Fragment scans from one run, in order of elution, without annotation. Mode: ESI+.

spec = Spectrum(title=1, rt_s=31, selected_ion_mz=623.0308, data={248.9753: 28, 274.9384: 30, 287.9423: 26, 288.9294: 25, 289.9428: 25, 292.9270: 27, 309.9524: 19, 331.9551: 35, 333.9474: 21, 351.9689: 17, 372.9552: 19, 373.9603: 23, 393.9665: 39, 413.9770: 32, 415.9785: 46, 455.9936: 34, 457.9903: 39, 475.9911: 25, 477.9913: 45, 540.0045: 97, 558.0148: 60, 623.0311: 100})

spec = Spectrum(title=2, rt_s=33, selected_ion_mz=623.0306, data={125.9913: 20, 143.0688: 36, 221.1049: 26, 269.9365: 27, 289.9388: 15, 291.9379: 15, 311.9505: 15, 314.9397: 17, 329.9563: 21, 331.9513: 31, 333.9405: 17, 351.9581: 24, 352.9438: 15, 353.9557: 15, 373.9645: 26, 391.9761: 27, 393.9713: 42, 413.9771: 45, 415.9704: 23, 416.9605: 23, 455.9814: 39, 457.9829: 21, 475.9915: 46, 477.9892: 36, 540.0073: 99, 541.0043: 30, 558.0131: 24, 623.0306: 100})

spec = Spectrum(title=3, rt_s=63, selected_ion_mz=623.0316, data={248.9780: 19, 267.9449: 29, 269.9391: 32, 274.9322: 18, 287.9464: 17, 289.9414: 19, 290.9297: 22, 312.0065: 15, 329.9615: 19, 331.9496: 19, 332.9394: 16, 351.9595: 61, 353.9563: 21, 374.0215: 17, 393.9744: 36, 395.9662: 23, 413.9818: 36, 415.9775: 44, 455.9871: 50, 475.9922: 56, 476.9987: 17, 477.9886: 74, 479.0010: 21, 497.9903: 15, 540.0048: 100, 558.0168: 45, 559.0247: 17, 623.0330: 84})

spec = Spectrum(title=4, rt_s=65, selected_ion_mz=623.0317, data={212.9118: 9, 247.9953: 9, 250.9089: 12, 254.9240: 12, 267.9436: 13, 269.9364: 9, 285.9529: 13, 289.9486: 18, 290.9298: 11, 291.9398: 13, 331.9557: 22, 333.9485: 18, 351.9621: 9, 353.9568: 12, 393.9689: 44, 411.9829: 9, 413.9753: 23, 415.9723: 24, 416.9571: 17, 441.1913: 9, 455.9878: 33, 475.9948: 31, 477.9939: 36, 540.0056: 67, 541.0098: 16, 542.0190: 13, 558.0151: 39, 623.0295: 100})

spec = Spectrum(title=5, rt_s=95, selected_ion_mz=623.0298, data={125.9900: 15, 228.9733: 14, 229.9263: 14, 267.9421: 22, 269.9384: 19, 287.9422: 14, 289.9431: 34, 290.9826: 15, 291.9419: 15, 329.9579: 21, 330.9439: 20, 331.9562: 19, 333.9541: 15, 351.9570: 30, 371.9634: 15, 393.9705: 62, 395.9616: 17, 411.9756: 15, 413.9723: 54, 415.9726: 16, 455.9840: 35, 457.9787: 24, 475.9944: 46, 476.9968: 16, 477.9912: 34, 540.0046: 81, 558.0153: 54, 623.0329: 100})

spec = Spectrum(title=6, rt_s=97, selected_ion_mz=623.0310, data={125.9911: 22, 204.9735: 14, 247.9310: 14, 267.9349: 14, 269.9389: 12, 274.9330: 11, 289.9447: 22, 291.9438: 12, 294.9395: 12, 310.0143: 14, 311.9417: 13, 331.9535: 35, 349.9651: 13, 351.9582: 15, 352.9536: 13, 354.9381: 13, 393.9701: 44, 411.9780: 13, 413.9760: 29, 415.9767: 30, 455.9894: 42, 458.9958: 12, 475.9952: 33, 477.9873: 68, 540.0040: 71, 541.0077: 13, 558.0156: 26, 623.0326: 100})

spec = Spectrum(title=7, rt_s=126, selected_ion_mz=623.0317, data={123.9963: 13, 127.9850: 12, 204.9726: 12, 247.9302: 13, 266.9287: 13, 270.9827: 13, 287.9471: 14, 288.9359: 14, 290.9271: 25, 309.9478: 12, 311.9485: 11, 329.9586: 14, 331.9557: 41, 333.9561: 13, 351.9631: 20, 373.9588: 22, 393.9682: 50, 395.9504: 14, 413.9782: 32, 415.9655: 30, 455.9889: 38, 457.9932: 16, 475.9910: 38, 477.9896: 58, 494.0007: 15, 540.0051: 90, 558.0195: 27, 623.0312: 100})

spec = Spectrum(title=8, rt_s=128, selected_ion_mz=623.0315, data={125.9937: 12, 182.9757: 16, 247.9330: 14, 265.9497: 12, 269.9326: 17, 270.0043: 15, 289.9422: 19, 291.9392: 17, 310.9984: 18, 331.9548: 31, 333.9481: 12, 336.9494: 20, 351.9560: 12, 353.9543: 21, 391.9688: 22, 393.9691: 47, 413.9781: 29, 414.9813: 13, 415.9723: 20, 455.9888: 18, 457.9871: 15, 475.9905: 22, 477.9901: 37, 478.9951: 14, 540.0055: 100, 540.9980: 26, 558.0147: 67, 623.0320: 67})

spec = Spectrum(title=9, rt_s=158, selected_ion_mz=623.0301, data={245.9368: 14, 247.9303: 17, 269.9408: 16, 287.9480: 15, 288.9291: 19, 289.9444: 28, 291.9367: 18, 329.9586: 24, 331.9532: 20, 333.9531: 28, 351.9611: 17, 353.9599: 22, 354.9454: 15, 393.9711: 35, 394.9812: 19, 395.9657: 34, 413.9824: 23, 415.9699: 40, 416.9580: 16, 455.9940: 21, 457.9767: 15, 475.9920: 47, 476.0527: 15, 477.9869: 40, 540.0041: 100, 558.0150: 24, 602.0214: 18, 623.0330: 70})

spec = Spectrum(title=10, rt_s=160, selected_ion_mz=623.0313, data={125.9908: 18, 143.0735: 17, 186.9607: 22, 269.9358: 21, 274.9266: 13, 289.9433: 15, 290.9244: 16, 309.9503: 12, 329.9572: 17, 331.9550: 24, 333.9538: 11, 352.9445: 13, 353.9534: 15, 393.9717: 44, 396.9513: 11, 413.9805: 34, 414.9633: 12, 415.9703: 18, 455.9892: 42, 457.9899: 11, 475.9920: 49, 477.9887: 57, 519.9931: 12, 540.0054: 100, 541.0161: 12, 558.0138: 52, 602.0275: 13, 623.0294: 78})

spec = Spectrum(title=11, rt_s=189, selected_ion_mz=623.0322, data={188.9658: 14, 267.9385: 18, 287.9516: 20, 289.9405: 19, 290.9261: 19, 309.9555: 13, 311.9565: 17, 329.9588: 18, 331.9532: 58, 331.9937: 17, 333.9567: 34, 351.9607: 21, 352.9439: 21, 353.9564: 15, 356.9633: 17, 393.9731: 67, 411.9811: 17, 413.9792: 35, 414.9639: 15, 415.9761: 22, 455.9883: 28, 457.9729: 19, 475.9919: 47, 477.9885: 100, 540.0052: 69, 540.9999: 18, 558.0200: 66, 623.0331: 94})

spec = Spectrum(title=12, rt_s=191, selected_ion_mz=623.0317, data={125.9926: 16, 227.9913: 20, 247.9727: 20, 248.9792: 25, 269.9380: 24, 270.0101: 21, 289.9416: 33, 291.9372: 17, 311.9457: 16, 329.9555: 55, 331.9569: 20, 333.9464: 31, 351.9564: 24, 352.9467: 17, 373.9653: 22, 393.9713: 53, 395.9674: 20, 413.9731: 33, 416.9525: 17, 455.9862: 68, 475.9932: 55, 477.9902: 57, 478.9836: 19, 540.0075: 100, 541.0095: 45, 558.0155: 52, 559.0403: 23, 623.0331: 92})

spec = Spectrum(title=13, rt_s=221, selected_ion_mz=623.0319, data={125.9908: 17, 186.9644: 26, 204.9712: 18, 207.9698: 13, 269.9317: 14, 289.9440: 21, 290.9264: 14, 291.9355: 22, 310.9941: 18, 311.9620: 17, 331.9516: 31, 333.9565: 11, 351.9584: 19, 353.9555: 15, 393.9702: 54, 411.9826: 12, 413.9763: 35, 415.9755: 67, 455.9850: 34, 456.9846: 19, 457.9911: 13, 475.9886: 50, 477.9912: 49, 540.0074: 87, 558.0167: 58, 623.0327: 100})

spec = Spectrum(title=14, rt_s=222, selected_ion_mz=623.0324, data={125.9878: 10, 168.0025: 21, 245.9373: 15, 248.9815: 17, 267.9460: 11, 269.9414: 18, 274.9279: 14, 288.9319: 14, 289.9499: 14, 331.9580: 31, 333.9479: 14, 351.9578: 29, 353.9572: 23, 371.9659: 12, 373.9655: 13, 393.9725: 46, 411.9739: 15, 413.9764: 28, 415.9757: 13, 416.9534: 15, 455.9848: 34, 457.9845: 17, 475.9928: 36, 477.9897: 40, 538.0173: 18, 540.0054: 86, 558.0161: 20, 623.0300: 100})

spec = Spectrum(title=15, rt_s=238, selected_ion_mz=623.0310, data={130.0667: 13, 133.0870: 11, 245.9365: 12, 248.9803: 15, 269.9373: 19, 274.9232: 12, 289.9440: 25, 290.9214: 12, 291.9345: 12, 329.9486: 12, 331.9550: 27, 333.9516: 13, 352.9424: 21, 353.9572: 23, 393.9690: 32, 411.9759: 17, 413.9732: 30, 415.9708: 20, 455.9849: 22, 457.9861: 22, 475.9906: 22, 477.9906: 48, 540.0024: 77, 541.0127: 14, 558.0170: 40, 559.0030: 15, 623.0324: 100})

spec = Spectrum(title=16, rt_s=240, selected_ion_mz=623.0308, data={133.0844: 16, 177.1114: 13, 205.1249: 10, 219.0945: 16, 245.9358: 11, 248.9879: 18, 250.9135: 16, 274.9300: 11, 289.9431: 21, 291.9338: 14, 292.9335: 15, 331.9573: 30, 332.9443: 15, 349.9643: 28, 351.9582: 17, 393.9644: 42, 394.2199: 10, 395.9608: 10, 415.9736: 17, 416.9465: 19, 455.9831: 23, 475.9924: 32, 476.9966: 15, 477.9927: 36, 495.9943: 15, 540.0019: 78, 558.0203: 18, 623.0301: 100})

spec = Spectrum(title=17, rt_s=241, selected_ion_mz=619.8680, data={133.0842: 19, 177.1049: 17, 187.0760: 26, 393.9743: 24, 415.9695: 29, 455.9793: 33, 475.9903: 22, 477.9838: 40, 540.0038: 100, 540.9980: 24, 558.0073: 29, 558.0482: 22, 617.3316: 29})

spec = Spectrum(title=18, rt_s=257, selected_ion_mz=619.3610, data={133.0845: 46, 140.0660: 20, 239.1486: 20, 283.1831: 24, 289.9418: 21, 311.1827: 18, 348.2075: 20, 373.1723: 80, 374.1791: 26, 393.9710: 23, 437.2380: 18, 438.2410: 25, 455.9831: 20, 464.2186: 32, 465.2233: 54, 466.2320: 25, 477.9878: 31, 496.2372: 42, 497.2418: 30, 525.2875: 22, 540.0053: 100, 558.0095: 46, 589.2961: 62})

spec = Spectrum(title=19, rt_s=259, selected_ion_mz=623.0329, data={287.9425: 24, 289.9438: 27, 292.9226: 28, 299.1351: 29, 331.9501: 26, 346.1901: 28, 349.9673: 25, 351.9567: 22, 373.1738: 100, 373.9677: 26, 374.1807: 37, 393.9718: 29, 411.9737: 23, 413.9756: 21, 415.9737: 36, 455.9960: 30, 466.2349: 65, 475.9956: 43, 477.9844: 47, 478.9723: 24, 540.0070: 91, 541.0106: 29, 558.0236: 22, 589.3015: 46, 591.3148: 75, 592.3145: 33, 621.3279: 57, 623.0320: 60})

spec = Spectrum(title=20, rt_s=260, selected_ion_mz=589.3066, data={164.0723: 1, 343.1663: 100, 344.1703: 23, 345.1724: 1, 438.2020: 1, 466.2313: 4, 467.2364: 2, 468.2464: 1})

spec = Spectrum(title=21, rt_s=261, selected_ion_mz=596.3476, data={147.1205: 3, 152.0685: 3, 165.0764: 4, 166.0850: 5, 180.1050: 6, 212.1254: 3, 227.1489: 3, 271.1408: 5, 272.1437: 5, 285.1603: 9, 286.1632: 6, 303.1728: 3, 343.1653: 46, 344.1716: 100, 345.1764: 62, 346.1827: 12, 347.1831: 8, 440.2196: 3, 452.2498: 2, 468.2468: 10, 469.2527: 8, 470.2610: 17, 471.2630: 6, 592.3156: 4, 593.3301: 71, 594.3321: 64, 594.4127: 3, 596.3486: 19})

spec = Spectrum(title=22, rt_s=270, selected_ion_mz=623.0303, data={125.9912: 17, 165.0738: 20, 243.9325: 19, 250.9081: 27, 269.9373: 16, 289.9431: 33, 290.9240: 28, 291.9391: 15, 301.1537: 24, 311.9458: 24, 331.9505: 38, 349.9579: 16, 351.9549: 20, 373.9594: 19, 393.9737: 61, 395.9695: 18, 411.9812: 14, 413.9751: 53, 415.9718: 30, 416.9419: 14, 455.9894: 36, 457.9816: 24, 475.9963: 33, 477.9879: 70, 540.0062: 76, 558.0170: 64, 602.0249: 16, 623.0333: 100})

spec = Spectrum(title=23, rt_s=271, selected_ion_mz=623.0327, data={125.9933: 25, 164.0692: 22, 212.9187: 22, 229.9247: 26, 269.9979: 18, 290.0070: 26, 290.9298: 23, 301.1532: 28, 311.9470: 53, 319.1255: 26, 329.9597: 31, 351.9604: 21, 352.9423: 25, 353.9630: 30, 373.9595: 21, 393.9664: 77, 408.1938: 21, 411.9817: 20, 413.9774: 26, 415.9712: 41, 455.9861: 61, 475.9928: 69, 477.9919: 76, 540.0056: 100, 542.0077: 21, 558.0176: 77, 621.2820: 18, 623.0339: 97})

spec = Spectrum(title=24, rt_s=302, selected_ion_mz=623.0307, data={244.9240: 25, 267.9387: 21, 287.9493: 30, 289.9417: 23, 290.9254: 22, 309.9528: 23, 311.9520: 24, 331.9556: 20, 333.9488: 15, 353.9593: 14, 374.0216: 13, 393.9691: 46, 395.9694: 18, 413.9760: 20, 414.9832: 20, 415.9774: 27, 455.9868: 37, 457.9802: 21, 475.9908: 48, 477.9897: 40, 540.0057: 85, 558.0280: 32, 602.0145: 28, 623.0334: 100})

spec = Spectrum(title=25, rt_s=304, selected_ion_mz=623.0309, data={186.9616: 15, 204.9718: 16, 226.9838: 17, 247.9360: 23, 274.9384: 19, 287.9464: 18, 289.9428: 16, 292.9295: 19, 331.9484: 20, 333.9457: 22, 334.9330: 24, 351.9564: 27, 352.9368: 23, 354.9356: 26, 371.9679: 14, 393.9721: 48, 394.9717: 27, 413.9647: 52, 414.9537: 25, 415.9753: 30, 455.9846: 20, 475.9955: 15, 477.9898: 54, 540.0051: 84, 558.0192: 39, 559.0208: 16, 623.0315: 100})

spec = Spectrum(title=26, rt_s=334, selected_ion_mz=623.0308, data={125.9897: 28, 155.0086: 28, 243.9428: 29, 246.9280: 17, 247.9353: 27, 265.9467: 21, 288.9341: 20, 289.9411: 25, 290.9278: 25, 299.2638: 26, 329.9607: 27, 331.9573: 18, 351.9625: 38, 352.9409: 24, 393.9728: 42, 411.9768: 31, 413.9822: 22, 414.9839: 20, 415.9676: 28, 433.0168: 16, 455.9908: 31, 475.9926: 31, 477.9964: 47, 540.0040: 89, 558.0179: 36, 623.0333: 100})

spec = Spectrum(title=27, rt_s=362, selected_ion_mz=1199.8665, data={415.2822: 100, 416.2845: 26, 417.2863: 4, 418.2864: 2, 433.2936: 13, 434.2929: 3, 807.5723: 34, 807.6805: 2, 808.5742: 25, 808.6732: 1, 809.5769: 5, 810.5782: 3})

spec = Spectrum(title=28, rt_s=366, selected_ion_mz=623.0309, data={155.0104: 23, 209.0638: 22, 274.9284: 12, 287.9499: 26, 289.9432: 38, 309.9507: 24, 331.9520: 20, 333.9495: 13, 349.9640: 41, 351.9601: 22, 371.9664: 13, 373.9688: 15, 391.9711: 15, 393.9677: 60, 413.9727: 22, 415.9760: 25, 455.9886: 39, 475.9896: 34, 477.9916: 22, 487.1831: 18, 540.0049: 54, 558.0184: 34, 559.0223: 13, 623.0286: 100})

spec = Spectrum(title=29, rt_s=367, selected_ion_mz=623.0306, data={155.0100: 17, 269.9377: 45, 287.9469: 31, 289.9422: 24, 290.9339: 28, 309.9466: 18, 329.9558: 20, 331.9468: 28, 333.9464: 43, 349.9606: 21, 353.9553: 18, 373.9680: 18, 393.9685: 57, 411.9835: 20, 413.9763: 28, 455.9839: 43, 457.9846: 21, 475.9963: 48, 477.9877: 50, 478.9933: 23, 540.0051: 98, 558.0120: 64, 623.0334: 100})

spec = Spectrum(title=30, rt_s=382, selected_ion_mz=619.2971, data={147.0816: 41, 163.1104: 34, 247.9297: 53, 287.9529: 24, 289.9445: 34, 290.9268: 35, 331.9519: 46, 351.9554: 27, 353.0393: 45, 375.1046: 22, 393.9695: 67, 395.0436: 81, 396.0451: 27, 397.0459: 53, 413.9785: 34, 416.9569: 36, 451.1106: 43, 453.1000: 38, 455.9838: 46, 475.9936: 39, 477.9852: 60, 507.1710: 58, 509.1694: 22, 540.0068: 100, 558.0197: 26, 563.2295: 54, 564.2336: 27, 619.2951: 96})

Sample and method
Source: Homo sapiens
Acquired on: maXis
Study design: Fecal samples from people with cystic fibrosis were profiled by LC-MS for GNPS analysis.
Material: feces
Clinical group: cystic fibrosis
Study: CF Fecal study
Tags: cystic fibrosis, fecal
MassIVE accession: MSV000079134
